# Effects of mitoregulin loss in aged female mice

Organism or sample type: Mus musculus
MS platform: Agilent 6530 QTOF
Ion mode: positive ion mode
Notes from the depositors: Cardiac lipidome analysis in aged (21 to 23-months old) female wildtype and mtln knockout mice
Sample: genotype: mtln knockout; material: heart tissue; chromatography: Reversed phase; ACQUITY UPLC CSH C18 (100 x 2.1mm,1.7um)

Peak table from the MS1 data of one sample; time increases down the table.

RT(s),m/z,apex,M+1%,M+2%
548,591.396,6.8e3,47,-
548,664.671,4.8e3,53,-
548,1130.124,4.8e3,83,34
548,866.661,4.4e3,61,-
548,1175.098,3.1e3,75,42
548,680.697,2.3e3,61,-
548,718.579,2.1e3,-,-
549,638.656,1.4e4,45,11
549,610.616,1.2e4,46,11
549,590.550,6.2e3,41,-
549,1152.105,5.8e3,78,36
549,624.632,2.1e3,59,-
549,603.521,5.4e3,-,-
550,679.431,1.4e4,-,-
550,662.572,5.6e3,55,-
551,667.527,9.1e3,47,-
551,683.500,4.2e3,57,-
552,224.128,7.5e3,-,-
552,119.125,5.5e3,-,-
552,649.519,2.0e3,-,-
554,217.104,4.2e3,-,-
554,629.513,2.5e3,50,-
554,718.604,1.9e3,-,-
554,654.462,1.1e4,91,-
554,239.223,3.0e3,-,-
554,436.643,2.4e3,78,-
555,1307.908,3.5e3,75,61
555,825.659,2.8e3,-,-
555,211.193,2.0e3,-,-
555,761.857,1.9e3,-,-
556,602.549,6.7e3,-,-
556,317.144,5.7e3,17,-
556,704.560,5.3e3,49,19
556,580.567,4.4e3,42,12
557,261.131,4.2e3,-,-
557,303.129,3.5e3,-,-
557,331.160,3.4e3,19,-
557,761.571,3.2e3,-,-
557,634.575,3.0e3,39,-
558,225.209,4.2e3,-,-
559,707.502,1.9e4,52,22
559,591.397,1.1e4,45,11
559,850.666,3.8e3,-,-
559,686.573,2.7e4,47,14
559,824.649,5.5e3,-,-
560,916.679,4.4e3,69,27
560,1504.204,3.2e3,104,54
560,920.645,2.0e3,57,-
560,893.641,1.9e3,-,-
561,851.643,1.1e4,52,26
561,730.575,9.4e3,48,-
561,890.663,8.5e3,60,-
561,903.653,5.3e3,70,22
561,761.590,4.3e3,-,-
561,828.616,3.5e3,-,-
561,830.578,2.8e3,-,-
561,1478.184,2.0e3,98,72
562,802.619,3.6e3,52,-
562,780.591,2.8e4,49,-
562,822.658,7.1e3,-,-
563,1648.328,3.2e3,108,60
564,1622.318,9.3e3,100,58
564,1626.344,6.5e3,100,56
564,606.582,3.2e3,53,-
564,1228.991,2.9e3,165,-
564,1208.500,2.2e3,74,-
564,1629.331,2.1e3,-,-
564,1622.819,2.0e3,68,67
564,1593.256,2.0e3,104,94
564,1600.339,1.7e4,104,57
564,792.632,1.3e4,-,-
564,823.162,6.8e3,57,-
564,1603.329,5.5e3,67,45
565,1574.327,1.3e4,103,55
565,793.668,9.3e3,-,-
565,819.685,9.3e3,51,-
565,1596.303,7.9e3,99,63
565,1215.988,4.1e3,162,-
565,802.641,3.3e3,-,-
565,1625.307,3.2e3,-,-
566,1202.979,2.6e3,170,-
567,825.626,1.4e4,55,-
567,812.629,8.6e3,-,-
567,824.155,2.3e3,-,-
567,802.165,2.1e3,35,-
567,840.647,2.8e3,-,-
568,877.639,7.0e3,63,23
568,794.672,4.8e3,-,-
568,758.221,4.0e3,75,66
569,1378.152,4.1e3,92,52
569,1076.672,3.8e3,84,-
569,840.664,2.8e3,43,-
569,861.663,2.5e3,-,-
569,907.626,2.5e3,52,-
569,854.614,2.0e3,-,-
569,838.634,1.4e4,50,-
569,842.663,8.4e3,55,23
569,894.630,2.6e3,60,-
569,1147.744,2.0e3,-,-
570,856.587,5.5e3,47,25
